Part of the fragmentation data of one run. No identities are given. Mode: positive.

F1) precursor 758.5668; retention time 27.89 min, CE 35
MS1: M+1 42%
VS [50-100%]: 281.0395,496.3718,502.6836,625.8324,714.5450,740.3166. S [15-50%]: 443.2315,478.4979,502.0120,520.0982,575.6844,577.4294,668.3574,680.2161.

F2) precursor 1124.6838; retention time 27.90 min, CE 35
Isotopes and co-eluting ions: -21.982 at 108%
VS [50-100%]: 1066.6504. S [15-50%]: 1065.7848,1106.6097. M [4-15%]: 995.4857,1038.6202,1105.8892. W [0-4%]: 864.5116,899.6084,994.5790,1037.8524,1062.7512,1067.6558,1095.9905,1096.7283.

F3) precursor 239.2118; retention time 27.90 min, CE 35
VS [50-100%]: 133.1449,198.0292,221.0395. S [15-50%]: 151.0234,193.1451,195.0220,203.2261,210.1654. M [4-15%]: 167.1390,167.9329,170.1521,181.1358,211.0483,214.1189.

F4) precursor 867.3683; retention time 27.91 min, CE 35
VS [50-100%]: 491.0587,607.1595,738.1235,793.5333,794.1939,823.4741,845.4114. S [15-50%]: 601.3207,656.7933,706.0182,721.4885,785.8480,839.5404,849.1391.

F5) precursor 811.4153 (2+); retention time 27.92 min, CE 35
VS [50-100%]: 736.8284. S [15-50%]: 666.2460,680.2348,737.5477,1165.6196. M [4-15%]: 680.9619,722.8408,723.6526,728.0428,788.2966,788.9188,793.9041,1164.6469,1222.5044.

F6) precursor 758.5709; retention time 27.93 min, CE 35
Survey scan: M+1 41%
VS [50-100%]: 496.3155,502.2676,662.8218. S [15-50%]: 354.7173,456.8760,478.5672,520.9181,534.9257,592.2609,634.5161,668.2332,688.1713,741.0864,743.1523.

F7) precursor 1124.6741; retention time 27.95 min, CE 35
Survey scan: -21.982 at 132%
VS [50-100%]: 1066.5676. S [15-50%]: 1065.5503,1106.6294. M [4-15%]: 995.6885,1105.6476. W [0-4%]: 863.5580,864.5667,949.5989,994.5450,1037.5942,1038.5925,1067.8091,1095.9890,1096.6663.

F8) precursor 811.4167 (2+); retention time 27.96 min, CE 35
VS [50-100%]: 680.4032,736.7858. S [15-50%]: 722.9792,737.5086,788.4827,1165.5209. M [4-15%]: 666.5051,728.5095,793.8083,802.0477,1066.4409,1164.4650,1166.6110,1222.5397.

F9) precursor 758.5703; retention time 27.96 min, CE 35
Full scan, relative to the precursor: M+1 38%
VS [50-100%]: 740.2687. S [15-50%]: 281.1508,431.1594,457.2578,478.4065,496.3424,544.2335,548.2580,632.2857,727.4448. M [4-15%]: 267.2162,309.2650,414.8856,633.0963.

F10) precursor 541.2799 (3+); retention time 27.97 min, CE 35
VS [50-100%]: 736.5208. M [4-15%]: 491.3574,509.6262,525.6727,680.0372. W [0-4%]: 404.8651,482.0032,497.7078,582.6794,626.3112,737.3641.

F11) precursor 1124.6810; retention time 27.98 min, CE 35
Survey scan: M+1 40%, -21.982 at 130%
VS [50-100%]: 1066.6167. S [15-50%]: 1065.6974,1106.6027. M [4-15%]: 995.6057. W [0-4%]: 863.6056,864.4808,899.7274,994.6953,1038.6382,1062.7827,1067.5830,1096.5234,1105.6068,1107.5143.

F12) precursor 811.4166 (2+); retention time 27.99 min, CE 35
VS [50-100%]: 736.9252. S [15-50%]: 680.2692,681.0047. M [4-15%]: 666.5675,722.7922,728.0403,737.9144,788.3391,789.0688,794.0278,1066.4766,1164.4397,1165.5156,1222.5371.

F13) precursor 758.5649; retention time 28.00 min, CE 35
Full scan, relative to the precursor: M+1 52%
VS [50-100%]: 496.4871,563.9138,740.6447. S [15-50%]: 281.0760,478.4340,546.1215,572.7079,573.6547,592.3959,595.8941,612.2651,637.1498,641.7036,677.5803.

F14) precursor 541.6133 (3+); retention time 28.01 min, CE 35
VS [50-100%]: 736.9901. S [15-50%]: 736.3859. M [4-15%]: 491.5358,509.8138,525.7524,680.1927. W [0-4%]: 405.0027,456.2744,474.8402,482.2407,498.0167,582.9999,626.3489,1222.5424.

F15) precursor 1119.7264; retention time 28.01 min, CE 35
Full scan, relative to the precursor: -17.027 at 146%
VS [50-100%]: 716.1866. S [15-50%]: 809.0953,863.0557,913.3223.

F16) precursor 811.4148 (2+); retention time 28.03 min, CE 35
VS [50-100%]: 680.2664,736.7795. S [15-50%]: 722.8994,737.4930,788.3577,1165.4968. M [4-15%]: 666.2721,681.0526,728.1089,793.5953,1066.4594,1164.4277,1166.4866,1222.4655.

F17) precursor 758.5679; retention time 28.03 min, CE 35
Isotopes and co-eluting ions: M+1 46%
VS [50-100%]: 502.2996. S [15-50%]: 298.8745,414.2673,428.7113,502.9275,511.0856,566.2584,570.8877,692.5014,714.4974,726.2011,727.0527,736.4070,740.4453.

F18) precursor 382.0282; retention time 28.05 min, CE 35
VS [50-100%]: 313.8810. W [0-4%]: 363.4145.

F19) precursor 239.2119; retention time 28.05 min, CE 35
VS [50-100%]: 221.1755. S [15-50%]: 136.9143,141.1095,181.2119,183.1079,197.1448. M [4-15%]: 115.0969,138.0133,155.0398,191.2316,194.9039,198.0270,208.0072,222.1488.

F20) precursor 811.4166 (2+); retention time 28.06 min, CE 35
VS [50-100%]: 736.8375. S [15-50%]: 680.2485,680.9672,722.9284,737.5137,788.3502,1165.5487. M [4-15%]: 666.2045,788.9857,793.6957,1066.4506,1164.4854,1166.5264,1222.5491.

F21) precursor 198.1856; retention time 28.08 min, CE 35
VS [50-100%]: 69.1001,100.0346,107.0541,111.1507,114.0512. S [15-50%]: 67.0621,71.1000,79.0807,109.1194,123.0529,125.1122,128.0813,156.1276,180.2070.

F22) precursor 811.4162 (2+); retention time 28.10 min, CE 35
VS [50-100%]: 736.9119. S [15-50%]: 680.2555. M [4-15%]: 666.2420,680.9976,722.8657,728.0501,788.3625,789.0297,793.6101,1066.4214,1164.4623,1165.4951,1166.4376,1222.5112.

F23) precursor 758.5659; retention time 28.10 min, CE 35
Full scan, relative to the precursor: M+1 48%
VS [50-100%]: 502.4450,733.6202,741.2011. S [15-50%]: 281.3203,415.2117,478.6902,496.2885,503.0630,513.7681,617.2734,660.6481,685.3046,721.7445,740.1971.

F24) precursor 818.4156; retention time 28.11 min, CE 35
VS [50-100%]: 680.0131,736.2337,777.8509,786.3876,787.0027. S [15-50%]: 665.8221,687.8712,736.9947,744.3571,778.5045,801.1057,808.4313. M [4-15%]: 571.2961,722.3769.

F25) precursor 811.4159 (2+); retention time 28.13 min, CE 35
VS [50-100%]: 680.2921,736.7682. S [15-50%]: 666.2610,680.9512,737.4995,788.4985,1165.5652. M [4-15%]: 722.7945,728.1215,793.6968,1065.5282,1066.4236,1164.5325,1166.5449.

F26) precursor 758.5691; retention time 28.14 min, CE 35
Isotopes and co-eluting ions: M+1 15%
VS [50-100%]: 502.5530. S [15-50%]: 265.2680,281.2337,476.5399,478.3359,496.4691,520.1272,546.0849,575.2098,668.5641,677.3381,725.9009. M [4-15%]: 616.3275,740.1868.

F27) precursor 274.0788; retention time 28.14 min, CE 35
VS [50-100%]: 147.0618,148.0305,153.0485,154.0898. M [4-15%]: 180.1099,190.1192,232.1082,256.1477. W [0-4%]: 120.1363,121.0441,151.1062,179.1742,188.9223,246.0003.

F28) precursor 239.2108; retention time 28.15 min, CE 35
VS [50-100%]: 203.1728,204.0007,208.2040. S [15-50%]: 88.9985,133.1096,150.9923,163.0381,168.1833,182.9083,192.8509,196.9825,211.2551,225.2023. M [4-15%]: 195.1019.

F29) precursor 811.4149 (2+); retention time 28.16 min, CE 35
VS [50-100%]: 736.7776. S [15-50%]: 680.2591,680.9879,737.4706,788.3637,1165.5339. M [4-15%]: 665.9267,666.5650,722.9520,788.9865,794.0241,1066.4402,1164.4915,1222.5686.

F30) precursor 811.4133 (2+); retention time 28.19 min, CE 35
VS [50-100%]: 680.5309,736.8006. S [15-50%]: 737.4348,788.5102,1165.5505. M [4-15%]: 666.3004,679.7791,723.0238,793.9905,1065.4358,1066.4448,1164.5280,1166.4192,1222.5824.

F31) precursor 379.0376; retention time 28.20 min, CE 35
VS [50-100%]: 310.9447. S [15-50%]: 310.0498.

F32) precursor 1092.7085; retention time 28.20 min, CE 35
VS [50-100%]: 1064.2549. S [15-50%]: 807.1927. M [4-15%]: 408.3860,1031.1133,1032.8265,1074.6771,1075.8901.

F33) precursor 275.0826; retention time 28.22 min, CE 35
VS [50-100%]: 147.0467,148.0857,149.1104,152.9844,154.0090,155.0399. M [4-15%]: 181.1245,191.1054,233.0848. W [0-4%]: 121.1071,179.0980,180.0078,189.1470,257.1496.

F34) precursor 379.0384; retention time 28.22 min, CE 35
VS [50-100%]: 310.9038. S [15-50%]: 309.9077.

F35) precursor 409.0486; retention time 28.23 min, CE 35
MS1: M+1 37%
VS [50-100%]: 390.2989,391.1869. S [15-50%]: 368.2376. M [4-15%]: 195.0859,242.2560,261.0568,285.0655,310.9171,315.1729,337.3573,346.9789,363.3044,373.4579,392.1718.

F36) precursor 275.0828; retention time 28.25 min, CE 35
VS [50-100%]: 147.0232,149.0683,153.0478,154.0573,155.0680. S [15-50%]: 148.0569. M [4-15%]: 181.1411,191.0884,233.1203. W [0-4%]: 119.0373,121.0687,180.0604,189.1830,190.1813.

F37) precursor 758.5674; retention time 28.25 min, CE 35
VS [50-100%]: 221.1474,280.9926,496.0018,613.0536,723.0955. S [15-50%]: 263.1774,324.9104,341.3149,429.2330,443.3218,569.0437,586.3006,596.1176,675.7256.

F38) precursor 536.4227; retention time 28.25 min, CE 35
VS [50-100%]: 390.3962,468.2052,502.8660,504.3398,518.6575. S [15-50%]: 263.8550,265.2015,281.1838,428.1782,500.3983,519.4651. M [4-15%]: 206.8764,237.1446,319.2264.

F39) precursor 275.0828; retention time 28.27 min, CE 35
VS [50-100%]: 147.0298,148.0830,149.1149,154.0838,155.0630. S [15-50%]: 153.0416. M [4-15%]: 181.1441,191.1142,233.1624. W [0-4%]: 119.0319,121.1255,180.1141,189.1765,257.1397.

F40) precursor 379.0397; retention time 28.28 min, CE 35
VS [50-100%]: 310.9570. S [15-50%]: 310.0325.

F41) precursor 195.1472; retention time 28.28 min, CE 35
VS [50-100%]: 138.1507. M [4-15%]: 151.0684,158.9282,167.0096,176.9183. W [0-4%]: 92.0357,133.1770,159.9737,162.9049.

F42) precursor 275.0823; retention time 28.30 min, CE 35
VS [50-100%]: 147.0810,148.0998,149.0705,152.9899,153.9876,155.0201. M [4-15%]: 181.1009,191.1238,233.1801. W [0-4%]: 123.1470,179.0643,180.0342,190.1100,257.0115.

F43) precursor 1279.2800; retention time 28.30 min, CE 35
VS [50-100%]: 911.6915.

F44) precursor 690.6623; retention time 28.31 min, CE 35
VS [50-100%]: 518.8576. S [15-50%]: 591.4435,609.1873,641.2993,644.3579. M [4-15%]: 388.3662,543.6249,569.2593,614.9095.

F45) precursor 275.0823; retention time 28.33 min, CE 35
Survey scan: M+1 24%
VS [50-100%]: 147.0524,149.0902,154.0246,155.0214. S [15-50%]: 148.0778,153.0222. M [4-15%]: 181.0479,233.1902. W [0-4%]: 119.0558,121.1315,152.1805,180.0390,191.0996,257.1874.

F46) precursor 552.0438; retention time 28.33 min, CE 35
VS [50-100%]: 324.3997. S [15-50%]: 278.1592,297.2948,387.0861,432.0846,434.2945,438.3592,464.3071,500.4531,532.8738. M [4-15%]: 184.1669,425.1445,446.4003,534.5608.

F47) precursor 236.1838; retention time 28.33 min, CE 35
VS [50-100%]: 86.1319,87.1042. M [4-15%]: 166.1924.

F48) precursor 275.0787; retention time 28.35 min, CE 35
VS [50-100%]: 147.0663,149.1592,153.0461,154.0943,155.0652. S [15-50%]: 148.0986. M [4-15%]: 181.0234,191.1174,233.1094. W [0-4%]: 180.1537,189.0305,190.1617,232.0171,257.1557.

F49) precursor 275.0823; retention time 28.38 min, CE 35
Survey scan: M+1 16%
VS [50-100%]: 147.0695,149.1657,153.0083,154.0300,155.0338. S [15-50%]: 148.1023. M [4-15%]: 180.9967,191.0552,233.1740. W [0-4%]: 119.0865,121.0765,180.0187,189.1234,257.1388.

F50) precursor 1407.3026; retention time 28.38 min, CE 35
VS [50-100%]: 1362.6981.

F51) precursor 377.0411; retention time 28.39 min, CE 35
VS [50-100%]: 308.9689. S [15-50%]: 307.9888. W [0-4%]: 336.1143.

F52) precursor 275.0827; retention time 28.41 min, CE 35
VS [50-100%]: 147.0467,148.0710,149.1447,153.0090,154.0734,155.1476. M [4-15%]: 181.1535,191.1934,233.1878. W [0-4%]: 119.1516,121.1068,180.0473,231.2513,257.1073.

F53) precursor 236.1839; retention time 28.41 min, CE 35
VS [50-100%]: 86.0617. M [4-15%]: 166.1503.

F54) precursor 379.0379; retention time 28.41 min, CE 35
VS [50-100%]: 310.9698. S [15-50%]: 309.9841.

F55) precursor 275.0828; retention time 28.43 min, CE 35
VS [50-100%]: 147.0862,148.0821,149.1570,153.0054,154.0008,155.0675. M [4-15%]: 121.1039,180.0769,181.1725,191.1194,233.1980. W [0-4%]: 119.1184,189.0874,257.2803.

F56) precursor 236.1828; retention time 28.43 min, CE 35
VS [50-100%]: 86.1136,87.1151. M [4-15%]: 166.1308.

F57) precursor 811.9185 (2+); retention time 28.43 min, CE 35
VS [50-100%]: 680.5973,736.7914,737.5287. S [15-50%]: 666.8065,788.9335,794.1833,1166.5101. M [4-15%]: 681.3721,723.3947,728.4942,1164.5503,1165.5380,1222.5765,1223.5498.

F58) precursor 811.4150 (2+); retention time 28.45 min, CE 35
VS [50-100%]: 736.8353. S [15-50%]: 680.2933,737.5567,788.4964,1165.5432. M [4-15%]: 666.2217,681.0773,722.8036,793.7336,802.1593,1066.5232,1164.4675,1221.9001,1222.6256.

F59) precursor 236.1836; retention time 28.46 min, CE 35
VS [50-100%]: 86.0731,87.0856. M [4-15%]: 166.1769.

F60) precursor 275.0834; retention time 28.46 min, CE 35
VS [50-100%]: 147.0530,148.0588,149.1119,153.0169,154.0387,155.0314. M [4-15%]: 107.1137,181.0167,191.1325,233.0364. W [0-4%]: 119.1007,180.0817,190.1397,257.1332.

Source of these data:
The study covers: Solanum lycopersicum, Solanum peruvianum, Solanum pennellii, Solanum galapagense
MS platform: LTQ-FT (Thermo Fisher Scientific)
This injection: organism: Solanum galapagense; tissue: fruit; cultivar: LA1408
Study: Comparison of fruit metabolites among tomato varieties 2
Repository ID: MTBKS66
